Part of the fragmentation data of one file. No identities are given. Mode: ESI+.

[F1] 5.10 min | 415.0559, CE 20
415.055: 100; 399.228: 1; 391.904: 2; 372.933: 2; 359.042: 2; 340.828: 2; 322.764: 2; 299.125: 2; 289.685: 2; 256.996: 7; 239.102: 2; 239.089: 4; 239.077: 13; 238.984: 3; 228.738: 2; 204.057: 2; 197.902: 2; 181.071: 2; 138.066: 2; 108.999: 2; 107.049: 2; 50.986: 2

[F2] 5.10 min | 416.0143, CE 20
416.012: 27; 398.005: 49; 379.994: 16; 358.010: 13; 355.995: 16; 354.086: 9; 352.000: 10; 340.000: 14; 336.005: 9; 327.999: 17; 317.995: 24; 313.983: 19; 312.004: 56; 300.004: 73; 293.994: 16; 281.994: 100; 257.998: 38; 256.996: 21; 240.991: 11; 240.171: 13; 239.984: 23; 178.225: 17

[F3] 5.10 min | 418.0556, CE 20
418.055: 100; 403.043: 4; 400.063: 1; 396.951: 1; 394.900: 1; 375.049: 2; 312.224: 1; 298.034: 1; 297.038: 2; 288.085: 1; 287.099: 2; 256.012: 24; 243.007: 2; 242.012: 2; 241.988: 2; 238.001: 9; 226.002: 1; 182.081: 9; 164.071: 2; 156.076: 1; 138.066: 4; 128.154: 1

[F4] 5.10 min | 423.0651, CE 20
423.062: 100; 408.061: 22; 405.100: 4; 390.103: 2; 347.755: 2; 338.872: 2; 268.875: 2; 265.014: 2; 247.128: 3; 247.107: 3; 247.070: 9; 247.057: 6; 247.002: 3; 214.029: 2; 182.880: 2; 164.070: 4; 153.980: 1; 86.863: 2; 85.023: 2; 71.027: 2; 68.991: 2; 53.898: 2

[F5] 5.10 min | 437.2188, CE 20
437.218: 100; 419.208: 2; 399.880: 1; 365.027: 1; 357.086: 17; 339.218: 1; 298.035: 2; 261.124: 21; 260.308: 1; 259.034: 2; 255.028: 1; 252.062: 1; 252.043: 1; 243.101: 4; 217.105: 4; 192.114: 1; 141.133: 1; 141.018: 1; 134.098: 1; 126.854: 1; 114.840: 1; 63.947: 1

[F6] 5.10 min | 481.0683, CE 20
481.071: 3; 461.029: 3; 446.969: 3; 401.113: 100; 401.082: 4; 349.004: 3; 305.116: 4; 305.050: 4; 233.071: 19; 216.087: 3; 67.957: 3

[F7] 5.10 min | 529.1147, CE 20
367.091: 10; 361.006: 5; 353.084: 6; 349.050: 100; 321.008: 3

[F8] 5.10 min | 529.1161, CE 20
367.092: 5; 361.007: 10; 353.084: 8; 349.081: 16; 349.051: 100; 321.009: 3

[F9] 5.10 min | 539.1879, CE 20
364.048: 37; 363.039: 21; 204.064: 5; 182.082: 100; 181.072: 3

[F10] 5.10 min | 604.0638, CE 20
604.067: 5; 563.982: 5; 524.109: 10; 490.527: 5; 446.043: 18; 428.032: 100; 423.064: 23; 396.059: 22; 354.050: 5; 348.076: 72; 336.039: 12; 336.006: 15; 334.060: 9; 317.995: 66; 299.986: 9; 292.051: 7; 204.063: 10; 181.072: 6; 178.226: 19; 108.138: 5; 99.953: 5; 68.038: 5

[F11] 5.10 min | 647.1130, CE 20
501.056: 6; 471.082: 52; 453.070: 8; 429.034: 12; 391.020: 5; 381.049: 8; 362.004: 12; 361.044: 58; 346.988: 23; 343.034: 100; 325.023: 11; 323.044: 5; 313.060: 34; 301.023: 33; 295.049: 33; 283.013: 46; 271.026: 19; 257.033: 5; 255.018: 7; 245.033: 6; 227.023: 16; 178.225: 7

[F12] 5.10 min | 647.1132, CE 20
519.065: 4; 501.057: 5; 489.092: 7; 471.081: 48; 453.070: 8; 429.034: 13; 391.019: 4; 381.049: 7; 379.055: 12; 377.199: 5; 375.192: 7; 361.045: 100; 343.034: 41; 331.069: 12; 325.023: 4; 313.060: 47; 301.023: 57; 283.013: 10; 273.029: 9; 257.033: 10; 245.034: 16; 178.228: 11

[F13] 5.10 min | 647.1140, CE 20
471.081: 62; 453.071: 6; 429.033: 14; 426.719: 5; 414.119: 10; 391.020: 8; 381.050: 6; 362.719: 5; 361.044: 55; 355.070: 5; 346.988: 6; 343.034: 100; 325.023: 11; 313.059: 32; 301.023: 32; 295.049: 29; 283.013: 48; 263.023: 7; 255.017: 5; 239.022: 8; 227.023: 15; 77.085: 5

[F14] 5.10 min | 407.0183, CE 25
365.023: 3; 364.997: 5; 347.012: 3; 303.051: 19; 285.040: 100; 267.029: 32; 243.018: 5; 214.965: 5; 196.954: 5; 166.073: 4

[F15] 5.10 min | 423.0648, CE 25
423.064: 100; 408.061: 14; 405.102: 4; 393.038: 1; 380.058: 1; 377.052: 1; 372.089: 7; 354.079: 9; 301.035: 1; 291.031: 1; 260.869: 1; 253.767: 1; 247.142: 1; 247.129: 1; 247.106: 1; 247.070: 4; 247.057: 2; 247.002: 1; 178.224: 2; 172.032: 1; 164.071: 3; 138.066: 2

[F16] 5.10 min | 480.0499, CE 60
273.051: 9; 259.036: 11; 256.049: 9; 255.040: 28; 241.026: 100; 238.038: 20; 237.029: 10; 224.023: 11; 223.015: 56; 206.012: 14; 205.005: 8; 198.008: 6; 164.071: 4; 134.013: 44; 116.002: 56; 97.992: 35; 56.965: 6

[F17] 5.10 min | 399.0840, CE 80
273.051: 3; 255.040: 11; 241.025: 4; 237.030: 8; 212.034: 7; 198.007: 4; 194.024: 5; 185.024: 3; 184.039: 3; 176.023: 3; 167.013: 4; 166.029: 8; 158.013: 12; 140.002: 11; 116.002: 4; 97.992: 7; 56.965: 100

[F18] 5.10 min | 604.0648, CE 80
259.037: 13; 241.026: 100; 238.039: 6; 223.015: 47; 205.005: 6; 203.023: 22; 198.008: 19; 185.012: 24; 179.997: 11; 175.028: 78; 164.071: 7; 162.992: 11; 157.017: 84; 147.033: 8; 144.981: 11; 139.007: 19; 134.013: 27; 129.022: 6; 116.002: 34; 97.992: 17; 84.960: 6; 56.965: 65

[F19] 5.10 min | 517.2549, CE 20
473.767: 37; 473.265: 100; 464.758: 7; 464.260: 17; 421.246: 6; 420.744: 22; 411.739: 3

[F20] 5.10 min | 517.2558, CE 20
473.768: 50; 473.266: 100; 464.757: 8; 464.262: 20; 421.245: 10; 420.744: 19

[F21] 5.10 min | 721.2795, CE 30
581.307: 6; 491.980: 5; 478.925: 6; 401.178: 7; 373.136: 9; 366.981: 6; 345.142: 8; 316.115: 17; 299.351: 5; 286.105: 8; 252.306: 5; 245.077: 100; 243.109: 17; 217.082: 67; 201.897: 3; 199.218: 3; 199.072: 10; 196.200: 3; 181.061: 13; 165.028: 5; 134.832: 6; 110.072: 38

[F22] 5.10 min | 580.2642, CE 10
580.264: 100; 574.924: 6; 574.592: 8; 574.261: 11; 547.879: 5; 542.579: 4; 500.029: 5; 496.800: 5; 431.068: 5; 358.136: 38; 356.732: 4; 343.161: 10; 331.986: 5; 287.145: 6; 287.099: 5; 286.140: 60; 283.163: 5; 230.077: 25; 181.211: 5; 154.117: 4; 116.071: 44; 77.055: 5

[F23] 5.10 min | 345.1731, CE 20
328.205: 5; 318.836: 12; 316.180: 39; 315.846: 100; 310.176: 8; 309.842: 22; 304.010: 3; 303.839: 5; 295.179: 5; 290.159: 7; 287.170: 17; 286.835: 43; 281.165: 3; 280.831: 9; 272.832: 5; 169.097: 10

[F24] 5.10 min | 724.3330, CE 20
724.332: 44; 718.996: 9; 718.662: 13; 718.328: 11; 699.990: 6; 699.656: 7; 699.322: 10; 666.299: 7; 595.620: 11; 595.285: 13; 442.228: 10; 389.147: 16; 388.144: 100; 371.117: 10; 370.133: 10; 360.149: 12; 274.101: 6; 259.101: 15; 202.079: 60; 174.084: 18; 88.035: 6; 70.061: 8

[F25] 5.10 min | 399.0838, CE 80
255.040: 12; 241.025: 4; 237.030: 7; 212.034: 5; 198.007: 3; 194.023: 5; 192.042: 5; 184.039: 4; 167.012: 4; 166.029: 10; 158.013: 12; 147.044: 4; 140.002: 12; 131.049: 3; 116.002: 7; 103.054: 3; 97.992: 8; 91.054: 3; 70.065: 4; 56.965: 100

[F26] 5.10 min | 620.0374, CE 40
364.048: 100; 346.037: 18; 336.053: 23; 318.042: 5; 296.022: 5; 278.995: 8; 254.011: 8; 226.045: 3; 200.985: 6; 164.071: 82; 58.065: 8

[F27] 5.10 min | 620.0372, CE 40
472.209: 5; 442.034: 9; 405.160: 5; 381.381: 6; 364.047: 100; 346.037: 14; 336.151: 5; 336.052: 19; 308.806: 6; 296.022: 6; 280.140: 5; 278.995: 11; 254.995: 6; 254.011: 10; 226.045: 10; 200.984: 13; 181.072: 9; 164.071: 86; 156.839: 6; 142.077: 6; 134.997: 6; 58.065: 13

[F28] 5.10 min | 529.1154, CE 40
397.144: 5; 351.089: 5; 349.050: 100; 321.010: 5; 280.996: 6; 267.996: 5; 251.003: 12; 243.017: 9; 233.070: 5; 232.993: 5; 221.003: 43; 202.984: 5; 191.059: 13; 190.106: 5; 181.072: 6; 173.018: 59; 159.002: 6; 116.992: 17; 104.992: 17; 94.865: 4; 62.982: 5; 57.906: 4

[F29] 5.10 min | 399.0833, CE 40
273.051: 100; 255.040: 12; 237.030: 3; 151.039: 4; 138.066: 4

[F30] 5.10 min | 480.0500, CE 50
317.996: 27; 299.985: 6; 273.051: 17; 259.036: 13; 256.049: 33; 255.040: 57; 254.034: 5; 242.034: 14; 241.026: 100; 238.039: 70; 237.030: 15; 236.023: 5; 224.023: 45; 223.015: 60; 220.028: 4; 206.013: 69; 205.005: 7; 164.071: 6; 152.023: 4; 134.013: 58; 116.002: 77; 97.992: 31

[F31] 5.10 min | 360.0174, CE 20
360.017: 4; 336.006: 16; 317.996: 100; 299.985: 21; 184.097: 4

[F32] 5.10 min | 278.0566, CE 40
273.051: 37; 255.041: 100; 237.030: 30; 236.173: 4; 219.019: 7; 212.035: 3; 194.024: 3; 184.002: 4; 56.965: 4

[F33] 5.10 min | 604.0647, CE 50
348.075: 10; 320.081: 33; 317.996: 60; 308.045: 21; 299.985: 11; 292.050: 13; 280.049: 33; 266.034: 13; 256.049: 34; 242.034: 11; 241.026: 27; 238.039: 70; 224.023: 35; 223.015: 16; 206.013: 52; 203.023: 100; 185.012: 79; 175.028: 42; 167.002: 11; 157.017: 40; 134.013: 16; 116.002: 19

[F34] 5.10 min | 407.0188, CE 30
303.051: 19; 285.040: 100; 267.029: 34; 261.029: 8; 243.018: 23; 231.114: 3; 225.008: 5; 214.965: 5; 196.954: 5; 166.073: 4

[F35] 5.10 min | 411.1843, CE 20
411.184: 100; 235.107: 2; 235.057: 1

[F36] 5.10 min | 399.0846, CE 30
399.085: 34; 374.090: 4; 353.987: 3; 278.993: 3; 273.051: 33; 259.013: 3; 256.012: 5; 255.040: 100; 255.018: 3; 237.030: 23; 229.118: 3; 223.144: 4; 223.117: 4; 223.107: 5; 223.094: 12; 223.061: 83; 200.985: 4; 166.841: 3; 151.039: 4; 138.066: 5; 114.066: 7; 111.044: 4

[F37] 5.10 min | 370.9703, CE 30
310.938: 9; 274.881: 23; 230.981: 35; 229.013: 13; 223.012: 17; 214.964: 10; 212.970: 35; 205.002: 97; 203.034: 26; 195.149: 35; 186.991: 100; 186.953: 8; 185.023: 25; 172.943: 10; 168.980: 18; 161.012: 40; 143.001: 37; 136.048: 8; 135.008: 22; 124.991: 8; 116.997: 42; 98.986: 16

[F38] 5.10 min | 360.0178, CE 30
336.006: 24; 317.996: 100; 299.985: 17; 257.010: 4; 256.050: 7; 242.034: 9; 238.039: 11; 224.023: 23; 206.013: 27; 184.097: 8

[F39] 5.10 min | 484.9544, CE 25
328.948: 29; 324.986: 6; 310.938: 35; 299.007: 7; 280.996: 5; 273.028: 4; 255.017: 11; 248.991: 5; 235.079: 3; 230.981: 16; 229.038: 4; 223.012: 8; 212.970: 12; 205.001: 63; 187.994: 3; 186.991: 100; 179.022: 3; 168.980: 17; 161.011: 27; 143.001: 19; 124.990: 4

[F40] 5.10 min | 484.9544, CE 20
386.988: 6; 368.976: 11; 342.997: 5; 328.948: 73; 324.986: 21; 317.018: 6; 310.938: 79; 299.007: 37; 280.996: 15; 273.028: 17; 255.017: 42; 235.080: 6; 230.981: 11; 229.038: 11; 223.012: 5; 212.970: 8; 211.027: 6; 205.001: 55; 186.991: 100; 168.980: 19; 161.011: 26; 143.001: 18

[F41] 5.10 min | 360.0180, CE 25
336.007: 17; 317.996: 100; 299.985: 18; 257.010: 3; 242.034: 4; 238.039: 4; 224.023: 7; 206.013: 10; 184.097: 6

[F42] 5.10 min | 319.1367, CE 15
319.137: 100; 227.089: 1

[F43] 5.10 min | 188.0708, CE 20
188.071: 100; 170.118: 1; 160.076: 1; 142.086: 1; 131.974: 1; 120.976: 1; 119.975: 1; 114.091: 1; 106.087: 2; 98.097: 1; 89.025: 1; 88.022: 1; 84.081: 1

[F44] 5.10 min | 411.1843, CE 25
411.184: 100; 235.107: 2; 235.057: 1; 151.039: 1

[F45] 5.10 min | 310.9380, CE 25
269.000: 5; 230.981: 31; 223.012: 14; 214.964: 8; 212.971: 36; 205.002: 85; 194.960: 4; 190.953: 5; 187.995: 3; 186.991: 100; 172.943: 14; 168.981: 24; 161.012: 16; 154.932: 4; 143.001: 14; 135.041: 4; 124.991: 4; 61.039: 3

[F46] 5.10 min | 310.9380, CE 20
310.938: 8; 287.011: 4; 269.000: 9; 248.992: 5; 230.981: 39; 223.012: 17; 214.964: 8; 212.971: 43; 206.005: 3; 205.002: 100; 194.960: 5; 190.953: 4; 187.995: 3; 186.991: 100; 172.943: 12; 168.981: 18; 161.012: 9; 154.932: 3; 143.001: 8; 135.041: 5; 61.039: 3

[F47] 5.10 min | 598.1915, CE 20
598.191: 100; 422.159: 50

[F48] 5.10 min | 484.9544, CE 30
328.948: 9; 310.938: 13; 248.991: 4; 230.981: 19; 223.012: 10; 212.970: 16; 205.001: 69; 187.994: 3; 186.991: 100; 179.022: 3; 168.980: 18; 161.011: 28; 143.001: 20; 124.990: 4

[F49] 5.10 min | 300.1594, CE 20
300.159: 100; 259.108: 1; 221.011: 1

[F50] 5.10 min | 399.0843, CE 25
399.084: 100; 374.089: 4; 273.051: 27; 255.040: 81; 237.030: 17; 223.094: 11; 223.060: 15; 181.072: 3; 151.039: 3

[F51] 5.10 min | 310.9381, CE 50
205.002: 10; 190.953: 5; 189.043: 3; 186.991: 42; 172.943: 14; 171.033: 4; 168.981: 34; 161.012: 11; 158.996: 30; 154.932: 4; 150.970: 8; 143.001: 12; 140.986: 30; 132.969: 3; 124.991: 10; 122.975: 7; 116.997: 3; 90.948: 3; 56.965: 100

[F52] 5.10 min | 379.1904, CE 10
379.190: 100; 356.011: 1; 338.001: 1

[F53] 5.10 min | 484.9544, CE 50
230.981: 12; 223.012: 6; 212.970: 12; 205.001: 49; 187.994: 4; 186.991: 100; 179.022: 4; 172.942: 6; 168.980: 35; 161.012: 39; 158.996: 9; 150.969: 4; 143.001: 31; 140.985: 9; 124.990: 8; 56.964: 42

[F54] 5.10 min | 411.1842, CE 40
411.184: 100; 235.144: 1; 235.107: 3; 217.097: 1; 164.070: 2; 151.039: 2

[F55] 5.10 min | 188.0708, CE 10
188.071: 100; 170.118: 1; 170.081: 1; 146.081: 1; 142.086: 1; 98.096: 1; 88.022: 1

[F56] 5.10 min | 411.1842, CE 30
411.184: 100; 235.107: 2; 164.070: 1; 151.039: 1

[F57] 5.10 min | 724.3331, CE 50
272.160: 14; 202.081: 45; 197.128: 15; 185.055: 36; 174.087: 19; 171.076: 100; 169.133: 48; 157.060: 17; 155.081: 14; 143.081: 37; 129.102: 69; 129.065: 14; 127.086: 14; 115.049: 17; 102.054: 18; 88.039: 14; 87.054: 19; 86.059: 67; 84.080: 57; 84.044: 14; 70.064: 85; 60.044: 15

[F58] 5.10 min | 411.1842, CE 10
411.184: 100; 411.091: 1; 411.018: 1

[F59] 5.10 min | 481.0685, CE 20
481.068: 4; 401.112: 100; 251.080: 5; 233.070: 22

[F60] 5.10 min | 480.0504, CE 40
418.104: 14; 400.093: 9; 385.069: 3; 336.006: 17; 317.996: 100; 299.985: 18; 273.051: 9; 256.049: 23; 255.040: 25; 254.034: 6; 242.034: 17; 241.026: 22; 238.039: 50; 237.030: 4; 236.023: 4; 224.023: 53; 223.015: 10; 206.013: 73; 164.071: 6; 134.013: 16; 116.002: 18; 97.992: 8

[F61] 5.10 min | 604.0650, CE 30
428.033: 4; 423.064: 9; 366.086: 9; 354.049: 3; 348.076: 92; 336.039: 15; 336.007: 18; 334.060: 9; 320.081: 7; 317.996: 100; 316.049: 4; 308.044: 12; 299.985: 19; 292.049: 5; 283.013: 5; 280.050: 5; 238.039: 6; 227.023: 4

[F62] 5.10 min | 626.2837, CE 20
626.283: 100; 590.765: 3; 569.253: 3; 568.751: 7; 554.766: 3; 554.264: 5; 553.261: 22; 540.743: 2; 540.241: 6; 484.218: 5; 483.717: 11; 414.234: 2; 384.195: 5; 383.192: 31; 357.140: 3; 287.142: 4; 286.139: 34; 185.091: 5; 157.096: 3; 116.069: 14; 86.059: 1; 70.064: 8

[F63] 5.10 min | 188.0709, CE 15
188.071: 100; 170.118: 1; 170.081: 1; 160.076: 1; 146.081: 1; 142.087: 1; 98.097: 1; 88.022: 1

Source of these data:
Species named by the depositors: Homo sapiens
Study: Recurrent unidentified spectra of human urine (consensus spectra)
